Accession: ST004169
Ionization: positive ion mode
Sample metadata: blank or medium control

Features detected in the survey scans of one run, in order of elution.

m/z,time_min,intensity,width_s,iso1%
149.117,10.65,7.7e3,26,-
226.144,10.69,8.1e3,8,-
262.164,10.69,7.9e3,14,-
126.074,10.72,1.2e4,44,-
127.075,10.72,1.1e4,37,-
159.076,10.72,1.0e4,30,-
110.035,10.72,9.1e3,53,-
684.201,10.72,9.0e3,12,-
111.081,10.72,8.3e3,30,-
105.043,10.76,8.9e4,10,-
169.170,10.76,1.1e4,40,-
126.091,10.79,1.1e5,83,-
212.084,10.79,1.6e4,8,-
219.089,10.79,1.1e4,68,-
141.139,10.79,1.0e4,51,-
197.128,10.79,8.4e3,59,-
429.278,10.79,6.5e3,30,-
144.982,10.82,1.1e5,10,-
165.067,10.82,3.7e4,328,-
168.113,10.82,1.1e4,59,-
160.133,10.82,8.0e3,43,-
132.081,10.82,7.1e3,10,-
149.060,10.82,7.0e3,12,-
127.062,10.85,1.2e5,59,-
139.075,10.85,1.2e4,30,-
173.128,10.85,1.1e4,22,-
171.120,10.85,9.5e3,46,-
214.107,10.85,7.9e3,16,-
118.091,10.89,2.3e4,41,-
238.180,10.89,1.2e4,52,-
165.062,10.89,1.0e4,43,-
86.072,10.89,9.7e3,38,-
154.049,10.89,9.5e3,42,-
274.057,10.89,9.2e3,41,-
296.045,10.89,8.9e3,20,-
208.133,10.89,8.4e3,22,-
252.144,10.89,8.3e3,20,-
423.182,10.92,1.2e4,81,-
153.077,10.92,1.0e4,14,-
167.101,10.92,1.0e4,71,-
210.930,10.96,1.1e4,10,-
202.926,10.96,9.0e3,22,-
169.122,10.96,7.9e3,18,-
199.097,10.96,6.4e3,8,-
212.105,10.99,1.9e4,45,-
210.170,10.99,1.4e4,237,-
122.060,10.99,1.1e4,99,-
173.100,10.99,1.0e4,81,-
169.126,10.99,9.3e3,44,-
190.107,10.99,8.3e3,12,-
111.017,10.99,8.2e3,14,-
151.975,11.02,1.2e4,162,-
152.128,11.02,7.4e3,19,-
142.061,11.06,1.2e4,79,-
251.154,11.06,1.2e4,49,-
169.086,11.06,1.0e4,51,-
250.024,11.06,8.2e3,8,-
203.955,11.06,7.9e3,23,-
214.107,11.06,6.9e3,14,-
332.322,11.09,1.2e4,28,-
122.547,11.09,1.1e4,16,-
190.984,11.09,8.1e3,32,-
194.129,11.09,5.9e3,18,-
124.059,11.13,9.4e3,12,-
385.090,11.16,1.0e4,47,-
132.081,11.16,9.9e3,67,-
157.170,11.16,8.6e3,37,-
154.072,11.16,8.6e3,23,-
197.008,11.16,8.2e3,41,-
172.129,11.16,7.9e3,12,-
145.985,11.16,7.8e3,19,-
174.120,11.16,6.6e3,10,-
254.159,11.19,9.8e3,25,-
127.050,11.23,1.5e4,155,-
147.055,11.23,1.1e4,39,-
250.987,11.23,1.0e4,10,-
256.059,11.23,1.0e4,36,-
213.148,11.26,1.1e4,25,-
215.094,11.30,1.2e4,14,-
98.060,11.30,1.1e4,51,-
266.232,11.30,9.5e3,41,-
179.118,11.30,9.4e3,89,-
102.128,11.33,1.2e5,125,-
537.165,11.33,1.3e4,15,-
125.096,11.33,1.1e4,43,-
176.139,11.33,1.1e4,14,-
179.064,11.33,1.1e4,23,-
87.092,11.33,1.0e4,30,-
159.121,11.33,1.0e4,30,-
139.070,11.33,8.4e3,14,-
134.092,11.33,8.2e3,15,-
163.087,11.33,7.9e3,25,-
123.055,11.37,1.1e5,63,-
101.060,11.37,1.0e4,83,-
198.008,11.37,1.0e4,31,-
125.060,11.37,8.0e3,43,-
134.118,11.40,8.8e3,14,-
169.122,11.40,8.7e3,42,-
140.034,11.40,8.3e3,21,-
164.981,11.40,7.8e3,16,-
126.074,11.40,7.5e3,14,-
118.083,11.43,2.3e4,12,-
210.930,11.43,1.3e4,119,-
74.098,11.43,7.7e3,19,-
240.144,11.47,1.1e4,115,-
212.105,11.50,1.7e4,24,-
86.072,11.50,1.2e4,30,-
120.972,11.50,9.7e3,37,-
124.059,11.50,9.2e3,20,-
107.061,11.50,8.6e3,30,-
235.137,11.50,8.4e3,34,-
203.955,11.54,1.1e4,12,-
182.139,11.54,9.6e3,30,-
127.073,11.54,8.6e3,16,-
197.017,11.54,8.6e3,29,-
150.051,11.56,1.6e4,308,-
103.131,11.56,8.1e3,30,-
105.043,11.60,1.1e5,109,-
118.091,11.60,2.0e4,12,-
170.997,11.60,1.2e4,176,-
159.076,11.60,1.1e4,18,-
114.055,11.60,1.0e4,67,-
149.128,11.60,1.0e4,18,-
269.211,11.60,9.0e3,46,-
101.116,11.60,8.6e3,12,-
184.097,11.60,6.5e3,10,-
388.253,11.63,1.1e4,16,-
230.916,11.67,1.1e4,99,-
198.008,11.67,9.3e3,18,-
190.984,11.70,9.2e3,40,-
275.091,11.73,1.6e4,71,-
171.102,11.73,1.2e4,83,-
111.017,11.73,9.4e3,26,-
268.993,11.73,9.1e3,26,-
200.013,11.77,1.3e4,87,-
222.149,11.77,1.1e4,34,-
212.033,11.77,1.0e4,38,-
139.095,11.77,9.4e3,14,-
272.185,11.77,9.1e3,16,-
191.164,11.77,8.8e3,20,-
252.144,11.77,8.1e3,46,-
126.091,11.80,8.9e4,40,-
153.077,11.80,1.1e4,40,-
118.082,11.84,2.6e4,34,-
157.170,11.84,1.1e4,40,-
154.097,11.84,1.1e4,54,-
181.097,11.87,1.3e4,164,-
118.084,11.90,4.9e4,12,-
185.165,11.90,1.5e4,162,-
201.123,11.90,1.5e4,54,-
107.061,11.90,8.0e3,26,-
537.165,11.90,7.8e3,30,-
98.097,11.90,7.7e3,30,-
118.065,11.93,2.6e4,107,-
134.118,11.93,9.9e3,26,-
127.095,11.93,9.8e3,34,-
290.975,11.93,9.4e3,26,-
124.041,11.97,2.7e4,69,-
165.071,11.97,1.7e4,59,-
274.056,11.97,9.9e3,26,-
135.076,12.00,1.2e5,109,-
120.102,12.00,3.2e4,219,-
123.081,12.00,1.6e4,40,-
250.987,12.00,1.6e4,123,-
180.138,12.00,1.6e4,133,-
152.128,12.00,1.3e4,46,-
227.212,12.00,1.2e4,114,-
165.062,12.00,1.1e4,40,-
160.133,12.00,1.0e4,12,-
111.081,12.00,1.0e4,26,-
209.154,12.00,9.0e3,12,-
186.952,12.03,5.8e4,368,-
212.105,12.03,1.8e4,26,-
126.077,12.03,1.3e4,382,-
122.547,12.03,1.3e4,26,-
181.040,12.03,1.0e4,42,-
224.128,12.03,7.5e3,40,-
212.084,12.07,1.4e4,14,-
87.092,12.07,9.9e3,20,-
167.101,12.07,9.6e3,12,-
124.059,12.07,8.7e3,16,-
119.085,12.10,1.5e4,75,-
149.128,12.10,1.0e4,36,-
235.137,12.10,8.6e3,14,-
428.275,12.13,3.7e4,274,-
206.102,12.13,1.3e4,115,-
113.060,12.13,1.2e4,20,-
127.075,12.13,1.1e4,67,-
114.055,12.13,1.1e4,20,-
227.200,12.13,9.6e3,24,-
182.092,12.13,8.3e3,18,-
127.062,12.17,1.2e5,55,-
142.117,12.17,2.2e4,180,-
212.105,12.17,2.2e4,43,-
198.112,12.17,1.5e4,55,-
186.222,12.17,1.2e4,54,-
262.164,12.17,8.8e3,30,-
114.128,12.17,7.0e3,18,-
156.991,12.20,6.6e4,797,-
182.154,12.20,1.4e4,121,-
